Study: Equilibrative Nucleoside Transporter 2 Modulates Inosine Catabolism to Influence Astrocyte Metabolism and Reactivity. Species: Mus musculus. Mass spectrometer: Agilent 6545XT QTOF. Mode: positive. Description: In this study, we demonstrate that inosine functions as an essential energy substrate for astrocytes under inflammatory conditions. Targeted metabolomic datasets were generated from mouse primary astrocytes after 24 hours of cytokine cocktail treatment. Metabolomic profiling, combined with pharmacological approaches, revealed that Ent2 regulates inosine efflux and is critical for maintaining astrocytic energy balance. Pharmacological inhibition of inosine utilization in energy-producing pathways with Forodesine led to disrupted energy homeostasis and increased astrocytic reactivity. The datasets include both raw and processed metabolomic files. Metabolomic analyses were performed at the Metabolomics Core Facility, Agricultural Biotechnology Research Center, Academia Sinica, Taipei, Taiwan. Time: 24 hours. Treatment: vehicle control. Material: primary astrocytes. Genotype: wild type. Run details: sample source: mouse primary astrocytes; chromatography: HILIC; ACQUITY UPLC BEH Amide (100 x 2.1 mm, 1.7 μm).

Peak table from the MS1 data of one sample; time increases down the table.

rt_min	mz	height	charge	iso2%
0.14	112.077	3.7e2	-	-
0.15	180.979	2.6e2	-	-
0.16	109.064	4.1e2	-	-
0.20	413.265	2.6e2	-	-
0.20	183.102	3.1e2	-	-
0.21	180.102	3.0e2	-	-
0.21	94.065	2.8e2	-	-
0.23	107.086	3.2e2	-	-
0.24	85.065	2.8e2	-	-
0.25	142.123	2.6e2	-	-
0.25	124.086	4.5e2	-	-
0.25	217.104	3.1e2	-	-
0.27	75.092	4.1e2	-	-
0.29	266.865	3.3e2	-	-
0.30	146.926	2.8e2	-	-
0.32	196.169	3.2e2	-	-
0.32	127.074	3.0e2	-	-
0.32	70.066	2.9e2	-	-
0.33	199.192	2.6e2	-	-
0.35	99.044	3.8e2	-	-
0.36	79.054	3.3e2	-	-
0.36	449.358	3.2e2	-	-
0.36	211.134	2.5e2	-	-
0.37	101.008	4.8e2	-	-
0.37	109.101	3.7e2	-	-
0.37	169.086	3.6e2	-	-
0.38	115.076	3.0e2	-	-
0.39	126.022	3.2e2	-	-
0.40	447.344	2.7e2	-	-
0.41	153.138	3.6e2	-	-
0.41	180.979	2.5e2	-	-
0.42	274.910	3.9e2	-	-
0.42	85.065	3.7e2	-	-
0.43	184.180	3.5e2	-	-
0.43	483.414	3.0e2	-	-
0.45	217.104	3.1e2	-	-
0.47	251.981	2.7e2	-	-
0.49	393.286	3.0e2	-	-
0.50	79.054	4.9e2	-	-
0.50	266.865	3.4e2	-	-
0.51	156.139	3.4e2	-	-
0.52	99.044	4.7e2	-	-
0.53	123.092	3.8e2	-	-
0.53	94.065	2.4e2	-	-
0.55	153.091	3.2e2	-	-
0.55	152.107	2.6e2	-	-
0.55	96.080	2.8e2	-	-
0.56	140.002	3.5e2	-	-
0.58	112.076	4.7e2	-	-
0.58	139.075	4.7e2	-	-
0.58	95.060	3.5e2	-	-
0.60	124.076	6.0e2	-	-
0.60	169.133	3.1e2	-	-
0.60	109.102	4.1e2	-	-
0.61	82.065	3.9e2	-	-
0.61	483.414	3.1e2	-	-
0.63	121.101	4.3e2	-	-
0.63	247.004	3.2e2	-	-
0.65	123.055	3.4e2	-	-
0.65	447.343	3.3e2	-	-
0.65	94.065	2.7e2	-	-
0.66	101.060	3.1e2	-	-
0.66	81.913	2.8e2	-	-
0.67	75.092	4.2e2	-	-
0.67	85.065	3.1e2	-	-
0.69	156.139	3.3e2	-	-
0.69	70.066	2.6e2	-	-
0.70	356.856	3.0e2	-	-
0.72	196.169	4.7e2	-	-
0.72	126.022	3.7e2	-	-
0.73	82.914	2.9e2	-	-
0.75	274.910	3.0e2	-	-
0.75	109.101	3.4e2	-	-
0.76	180.979	3.4e2	-	-
0.76	110.060	3.1e2	-	-
0.77	82.065	3.3e2	-	-
0.80	776.230	2.9e2	-	-
0.80	659.286	1.1e3	-	-
0.80	727.382	8.0e2	-	-
0.80	752.403	6.3e2	-	-
0.80	99.044	3.7e2	-	-
0.81	686.357	1.2e3	-	-
0.81	628.193	1.1e3	1	42
0.81	702.211	6.9e2	1	42
0.81	485.112	6.5e2	-	-
0.82	502.315	1.3e3	-	-
0.82	313.273	1.3e3	-	-
0.82	485.290	1.2e3	-	-
0.82	167.055	1.0e3	-	-
0.82	207.032	9.6e2	-	-
0.82	281.051	9.3e2	-	-
0.82	445.119	9.2e2	1	-
0.82	389.112	9.2e2	-	-
0.82	480.156	8.5e2	-	-
0.82	149.045	8.4e2	-	-
0.82	355.069	4.2e2	-	-
0.83	437.193	1.0e3	-	-
0.83	392.254	1.0e3	-	-
0.83	124.086	4.7e2	-	-
0.84	281.138	1.1e3	-	-
0.84	107.086	6.2e2	-	-
0.85	604.944	1.2e3	-	-
0.85	288.289	1.1e3	-	-
0.85	372.977	8.2e2	-	-
0.85	955.891	7.6e2	-	-
0.85	838.908	7.5e2	-	-
0.85	142.122	6.9e2	-	-
0.85	602.947	6.8e2	-	-
0.85	489.959	6.6e2	-	-
0.85	1076.867	6.5e2	-	-
0.85	606.941	5.9e2	-	-
0.85	1072.873	5.7e2	-	-
0.85	485.964	1.2e3	-	-
0.85	719.929	1.1e3	-	-
0.85	1074.871	8.4e2	-	-
0.85	387.192	7.7e2	-	-
0.85	842.902	4.6e2	-	-
0.86	102.127	3.5e2	-	-
0.86	836.912	3.1e2	-	-
0.87	957.889	8.6e2	-	-
0.87	840.906	7.3e2	-	-
0.87	959.885	5.1e2	-	-
0.89	725.921	7.8e2	-	-
0.90	1078.864	2.8e2	-	-
0.90	251.999	1.1e3	-	-
0.90	142.035	4.5e2	-	-
0.92	423.274	9.7e2	-	-
0.92	370.735	7.5e2	-	-
0.92	284.206	3.2e2	-	-
0.93	273.167	1.3e3	-	-
0.93	401.262	1.2e3	-	-
0.93	740.461	1.1e3	-	-
0.93	379.248	8.7e2	-	-
0.93	569.313	8.6e2	-	-
0.93	445.289	8.3e2	-	-
0.93	613.339	6.5e2	-	-
0.93	392.748	6.3e2	-	-
0.93	371.232	5.1e2	-	-
0.93	323.171	3.6e2	-	-
0.94	130.159	1.2e3	-	-
0.94	82.998	1.1e3	-	-
0.94	349.182	6.7e2	-	-
0.94	253.997	5.8e2	-	-
0.94	398.241	5.0e2	-	-
0.94	172.133	3.9e2	-	-
0.94	953.894	3.0e2	-	-
0.95	344.227	1.1e3	-	-
0.95	143.019	6.5e2	-	-
0.95	101.008	5.5e2	-	-
0.95	158.997	4.1e2	-	-
0.95	179.937	3.3e2	-	-
0.95	305.157	1.1e3	-	-
0.95	194.117	1.0e3	-	-
0.95	163.959	3.9e2	-	-
0.95	83.999	3.2e2	-	-
0.95	118.122	3.0e2	-	-
0.95	435.316	2.9e2	-	-
0.95	139.094	2.8e2	-	-
0.96	104.107	7.7e2	-	-
0.96	473.264	7.5e2	-	-
0.96	85.910	3.1e2	-	-
0.97	146.165	6.2e2	-	-
0.98	99.971	3.7e2	-	-
0.98	158.087	2.7e2	-	-
0.99	124.076	4.8e2	-	-
1.00	203.223	8.8e2	-	-
1.00	141.110	8.2e2	-	-
1.01	348.030	2.3e2	-	-
1.02	215.223	1.2e3	-	-
1.02	225.132	5.7e2	-	-
1.03	222.113	3.9e2	-	-
1.04	129.139	6.7e2	-	-
1.04	227.186	3.7e2	-	-
1.05	434.312	9.4e2	-	-
1.05	158.165	4.1e2	-	-
1.05	724.884	2.8e2	-	-
1.08	105.954	4.2e2	-	-
1.11	116.071	3.1e2	-	-
1.11	216.124	2.6e2	-	-
1.12	388.254	1.2e3	-	-
1.12	202.179	7.9e2	-	-
1.12	327.201	7.4e2	-	-
1.12	300.201	6.6e2	-	-
1.12	1072.873	3.1e2	-	-
1.12	175.152	2.8e2	-	-
1.13	133.086	1.3e3	-	-
1.13	177.112	6.2e2	-	-
1.14	80.050	4.4e2	-	-
1.14	404.087	3.0e2	-	-
1.15	366.000	1.3e3	-	-
1.15	286.997	9.3e2	-	-
1.15	348.031	5.3e2	-	-
1.15	99.055	4.3e2	-	-
1.15	402.071	3.1e2	-	-
1.15	227.223	1.0e3	-	-
1.15	226.180	4.6e2	-	-
1.15	196.126	3.0e2	-	-
1.16	386.083	3.7e2	-	-
1.18	425.362	3.7e2	-	-
1.19	143.117	6.4e2	-	-
